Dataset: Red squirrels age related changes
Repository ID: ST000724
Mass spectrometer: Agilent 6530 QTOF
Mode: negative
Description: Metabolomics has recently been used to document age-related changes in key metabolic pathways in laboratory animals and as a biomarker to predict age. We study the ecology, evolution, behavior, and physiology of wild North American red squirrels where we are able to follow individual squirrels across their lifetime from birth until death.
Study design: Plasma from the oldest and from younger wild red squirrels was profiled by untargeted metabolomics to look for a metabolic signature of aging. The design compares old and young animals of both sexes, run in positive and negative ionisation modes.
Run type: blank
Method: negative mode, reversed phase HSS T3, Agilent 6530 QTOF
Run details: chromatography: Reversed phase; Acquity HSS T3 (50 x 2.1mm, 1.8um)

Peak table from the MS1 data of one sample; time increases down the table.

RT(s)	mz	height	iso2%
119	181.037	2.4e3	-
120	215.039	1.7e3	-
122	174.956	3.5e3	-
123	208.972	1.5e3	-
124	204.981	7.0e3	-
124	463.231	4.9e3	-
126	164.939	1.6e3	-
127	255.044	1.2e3	-
127	274.004	1.3e3	-
128	131.035	3.8e3	-
128	180.973	1.4e3	-
129	145.051	3.0e3	-
129	456.259	2.1e3	-
131	177.024	2.3e3	-
132	164.944	1.6e3	-
133	246.008	4.1e3	-
134	218.990	4.0e3	-
134	190.051	2.2e3	-
134	191.027	1.6e3	-
134	207.076	6.0e3	-
134	141.016	2.0e3	-
134	180.973	1.3e3	-
135	275.064	1.5e3	-
135	181.036	8.3e3	-
136	293.056	2.8e3	-
136	303.083	1.4e3	-
136	227.997	1.7e3	-
137	227.996	1.5e3	-
138	348.069	1.7e3	-
138	384.047	1.6e3	-
138	394.074	1.4e3	-
138	117.054	2.3e3	-
139	116.044	3.6e3	-
139	191.020	1.5e3	-
139	183.027	4.5e3	-
140	365.135	2.4e3	-
140	231.016	1.4e3	-
140	178.977	1.6e3	-
141	172.999	2.4e3	-
141	231.022	1.7e3	-
142	283.069	2.0e3	-
143	197.066	2.0e3	-
143	516.717	2.0e3	-
143	190.928	1.3e3	-
147	174.957	3.8e3	-
149	275.057	3.1e3	-
150	215.034	2.1e3	-
150	161.045	1.8e3	-
150	144.067	1.3e3	-
150	317.066	1.3e3	-
150	289.945	3.6e3	-
150	291.942	2.6e3	20
150	218.996	1.8e3	-
150	443.139	1.3e3	-
151	293.055	4.7e3	-
151	147.053	2.4e3	-
151	290.015	1.8e3	-
151	425.215	1.5e3	-
151	461.193	1.3e3	-
152	200.048	2.5e3	-
152	309.109	2.4e3	-
152	276.084	2.3e3	-
152	295.049	1.8e3	-
152	294.032	3.1e3	-
152	284.014	2.3e3	-
152	292.085	1.3e3	-
153	222.030	8.7e3	-
153	300.046	2.6e3	-
153	267.096	1.5e3	-
154	87.045	1.8e3	-
154	683.267	6.8e3	12
154	564.194	5.6e3	8
154	419.119	3.7e3	-
154	233.012	3.1e3	-
154	147.046	3.1e3	-
154	413.103	2.6e3	-
154	538.194	2.0e3	-
154	712.221	2.0e3	-
154	429.075	1.6e3	-
155	260.060	4.4e3	-
155	131.035	4.3e3	-
155	224.028	2.8e3	-
155	445.120	2.6e3	-
155	329.149	1.7e3	-
155	344.998	1.7e3	-
155	310.002	1.5e3	-
155	237.065	2.1e3	-
155	109.029	1.7e3	-
155	304.117	1.3e3	-
156	59.014	1.4e3	-
156	204.981	2.8e3	-
156	185.043	1.4e3	-
157	355.037	3.0e3	-
157	141.016	1.6e3	-
158	317.125	1.8e3	-
159	129.020	1.3e3	-
160	217.064	2.8e3	-
161	343.068	2.1e3	-
163	698.323	5.2e3	12
163	164.935	1.4e3	-
165	216.981	1.5e3	-
168	464.214	4.7e3	-
169	191.019	1.3e3	-
170	168.030	3.8e3	-
173	131.036	2.2e3	-
173	309.109	3.2e3	-
175	227.997	1.9e3	-
175	255.822	1.8e3	-
176	356.099	1.8e3	-
179	146.981	1.9e3	-
180	260.023	2.5e3	-
181	174.956	4.6e3	-
184	190.928	1.5e3	-
186	185.043	2.6e3	-
186	194.045	3.3e3	-
186	87.046	1.3e3	-
187	343.068	1.3e3	-
187	240.979	4.8e3	-
187	368.973	4.5e3	-
187	255.823	2.0e3	-
188	230.951	2.7e3	-
189	225.086	1.5e3	-
189	161.044	1.4e3	-
192	147.066	1.4e3	-
194	181.992	4.5e3	-
194	207.836	1.4e3	-
196	164.932	1.5e3	-
198	356.099	3.1e3	-
198	195.052	2.0e3	-
199	180.973	1.5e3	-
201	211.083	1.9e3	-
203	174.957	4.3e3	-
204	205.839	1.4e3	-
205	446.995	3.8e3	13
206	279.990	7.8e3	-
206	269.961	4.0e3	-
206	255.822	2.7e3	-
206	257.819	2.7e3	-
206	347.976	1.3e3	-
206	176.038	2.1e3	-
207	160.842	8.2e3	-
207	162.839	7.6e3	-
207	164.836	2.4e3	-
207	149.028	1.3e3	-
210	194.046	4.6e3	-
210	868.371	1.7e3	-
210	190.928	1.3e3	-
210	241.920	1.4e3	-
211	218.996	6.9e3	-
211	352.047	2.0e3	-
211	124.040	2.3e3	-
212	627.254	6.3e3	-
212	278.114	2.0e3	-
212	242.934	2.0e3	-
212	708.379	2.0e3	-
215	175.014	4.0e3	-
215	185.043	5.7e3	-
215	257.100	2.5e3	-
216	343.067	1.5e3	-
216	71.051	2.2e3	-
217	343.127	4.5e3	37
218	253.118	2.8e3	-
218	438.075	2.7e3	-
218	265.132	3.2e3	32
219	370.078	4.8e3	-
219	274.057	1.6e3	-
219	147.065	1.3e3	-
220	249.087	2.3e3	-
220	303.072	1.6e3	-
220	655.223	2.9e3	-
220	344.998	1.3e3	-
220	667.177	1.3e3	61
220	868.262	1.3e3	-
221	145.051	8.8e3	-
221	221.093	5.2e3	-
221	299.070	4.6e3	-
221	657.221	3.5e3	-
221	655.227	2.7e3	-
221	487.113	2.4e3	-
221	651.204	2.3e3	38
221	497.135	2.1e3	76
221	839.308	2.1e3	-
221	191.020	2.1e3	-
221	61.989	1.3e3	-
221	433.146	5.0e3	-
221	243.051	3.4e3	-
221	841.305	3.2e3	69
221	301.065	2.6e3	-
221	870.259	2.1e3	59
221	204.212	1.6e3	-
222	272.073	3.1e3	-
222	526.233	2.6e3	-
222	491.120	2.4e3	56
222	333.040	1.9e3	-
222	116.051	1.9e3	-
222	649.209	1.8e3	-
222	523.143	1.5e3	76
222	659.217	1.4e3	-
222	489.109	2.7e3	-
222	274.063	1.3e3	-
223	273.064	7.5e3	-
223	253.062	3.9e3	-
224	339.058	2.6e3	-
227	171.011	1.2e3	-
228	157.011	1.6e3	-
228	190.928	1.6e3	-
234	230.013	2.6e3	-
234	146.979	1.3e3	-
234	164.930	1.5e3	-
236	249.037	2.2e3	-
236	400.162	1.8e3	-
237	397.221	5.0e3	-
237	281.100	3.8e3	-
237	264.109	4.4e3	-
237	422.114	4.0e3	-
237	473.193	2.8e3	-
237	433.198	1.3e3	-
238	308.135	2.7e3	-
238	203.078	1.4e3	-
243	261.008	2.3e3	-
243	230.996	1.8e3	-
244	370.078	6.9e3	-
244	157.050	2.9e3	-
246	779.415	1.4e3	-
247	779.419	1.6e3	-
248	196.055	1.3e3	-
250	224.055	2.1e3	-
251	245.129	7.7e3	-
251	190.054	3.4e3	-
252	186.056	8.1e3	-
252	212.002	7.7e3	-
252	291.132	2.9e3	-
252	281.105	1.6e3	-
253	207.836	1.8e3	-
254	179.051	1.3e3	-
256	625.306	5.3e3	9
256	661.281	1.6e3	-
256	146.980	1.5e3	-
257	616.340	1.6e3	-
258	503.262	6.1e3	-
258	276.000	4.4e3	-
258	255.822	2.4e3	-
259	180.973	1.6e3	-
259	164.931	1.4e3	-
260	331.061	2.6e3	-
261	367.037	3.4e3	46
265	259.129	4.0e3	-
266	85.067	1.4e3	-
267	259.013	2.8e3	-
267	291.084	2.1e3	-
267	147.065	1.6e3	-
267	158.082	3.3e3	-
267	289.898	2.2e3	-
267	349.088	1.6e3	-
268	291.894	2.0e3	-
268	339.058	1.4e3	-
268	187.014	8.1e3	33
268	145.042	1.9e3	-
268	299.118	1.4e3	-
269	254.928	3.6e3	-
269	256.928	2.3e3	-
269	265.030	1.9e3	-
269	275.103	1.5e3	-
270	622.777	2.2e3	-
271	331.101	2.1e3	-
272	469.205	4.2e3	-
272	247.046	1.7e3	-
274	205.839	1.6e3	-
276	281.106	1.9e3	-
276	357.082	1.8e3	-
278	242.945	1.2e3	-
281	258.993	1.7e3	-
281	313.058	1.4e3	-
282	281.112	2.7e3	-
283	242.942	1.3e3	-
286	138.056	1.3e3	-
288	240.981	2.9e3	-
290	189.012	2.6e3	-
290	187.014	7.2e3	-
291	524.769	6.7e3	-
291	542.757	4.2e3	-
291	254.928	3.5e3	54
291	560.746	1.5e3	-
291	85.067	1.6e3	-
292	265.030	1.9e3	-
292	349.086	1.5e3	-
292	259.011	3.0e3	-
292	343.071	1.6e3	-
292	349.089	1.4e3	-
293	160.842	8.2e3	-
293	255.822	3.2e3	-
293	291.894	2.8e3	-
293	245.012	1.7e3	-
293	147.066	1.3e3	-
294	289.898	3.7e3	-
294	134.061	2.2e3	-
294	482.142	1.3e3	-
295	308.113	4.0e3	-
295	165.018	1.4e3	-
295	214.028	4.9e3	-
295	257.819	3.3e3	-
295	164.836	2.4e3	-
295	197.807	1.3e3	-
296	236.009	5.0e3	34
296	357.109	4.5e3	-
296	379.091	3.3e3	-
296	338.893	2.0e3	102
296	216.025	1.7e3	-
296	303.924	1.5e3	-
296	398.083	1.2e3	-
296	246.038	7.4e3	-
297	162.839	8.5e3	-
297	181.052	1.3e3	-
297	291.087	1.5e3	-
297	165.021	1.4e3	-
298	822.459	2.3e3	-
298	169.991	1.8e3	-
298	275.022	1.4e3	-
301	287.023	4.2e3	12
302	755.417	2.5e3	-
303	713.396	2.5e3	-
303	121.030	1.3e3	-
304	121.029	1.4e3	-
306	209.067	4.9e3	-
308	291.084	1.4e3	-
308	233.013	1.6e3	-
310	293.114	5.3e3	-
314	187.008	2.1e3	-
314	164.928	2.0e3	-
315	257.073	1.5e3	-
316	257.070	1.5e3	-
317	230.013	6.0e3	-
318	102.956	1.5e3	-
318	180.973	1.8e3	-
319	205.839	1.7e3	-
320	299.081	2.7e3	38
320	399.078	1.4e3	-
320	331.091	7.6e3	-
320	321.062	4.3e3	30
320	554.293	2.4e3	-
321	522.280	6.1e3	34
321	261.103	3.6e3	-
321	554.291	2.5e3	-
321	145.062	2.2e3	-
321	527.214	1.8e3	-
321	750.416	1.3e3	-
321	549.197	1.3e3	-
322	134.865	1.7e3	-
326	264.908	2.1e3	-
326	263.902	1.8e3	-
327	222.015	1.7e3	-
327	297.064	8.9e3	-
327	119.036	4.5e3	-
327	262.910	3.5e3	-
327	273.011	2.2e3	-
327	359.034	2.1e3	-
327	249.050	1.3e3	-
328	266.995	3.1e3	-
329	132.867	1.5e3	-
329	347.034	5.5e3	-
330	246.965	2.5e3	-
330	263.899	2.5e3	-
330	261.903	3.3e3	-
330	297.878	2.3e3	-
331	299.876	1.9e3	-
331	244.966	6.5e3	-
331	259.816	3.3e3	-
332	607.001	3.1e3	19
332	246.963	2.7e3	-
332	464.991	2.5e3	-
332	205.839	2.3e3	-
332	458.972	1.8e3	-
332	201.803	1.4e3	-
333	316.964	3.3e3	-
333	207.836	2.5e3	-
334	322.982	2.7e3	-
334	256.991	1.4e3	-
334	219.847	1.2e3	-
335	164.836	3.4e3	-
339	199.058	1.5e3	-
339	826.452	1.3e3	-
348	151.040	2.5e3	-
349	271.984	1.4e3	-
351	159.065	2.1e3	-
353	771.379	2.7e3	-
356	188.091	1.7e3	-
357	558.730	3.0e3	-
358	242.944	1.5e3	-
359	256.954	1.3e3	-
360	375.130	1.8e3	-
360	599.314	1.6e3	-
361	290.060	1.9e3	-
366	241.119	3.2e3	-
367	747.885	1.9e3	-
367	245.048	4.8e3	11
367	164.928	1.7e3	-
369	753.395	1.4e3	-
373	243.171	2.2e3	-
375	217.017	1.7e3	-
377	557.292	1.5e3	-
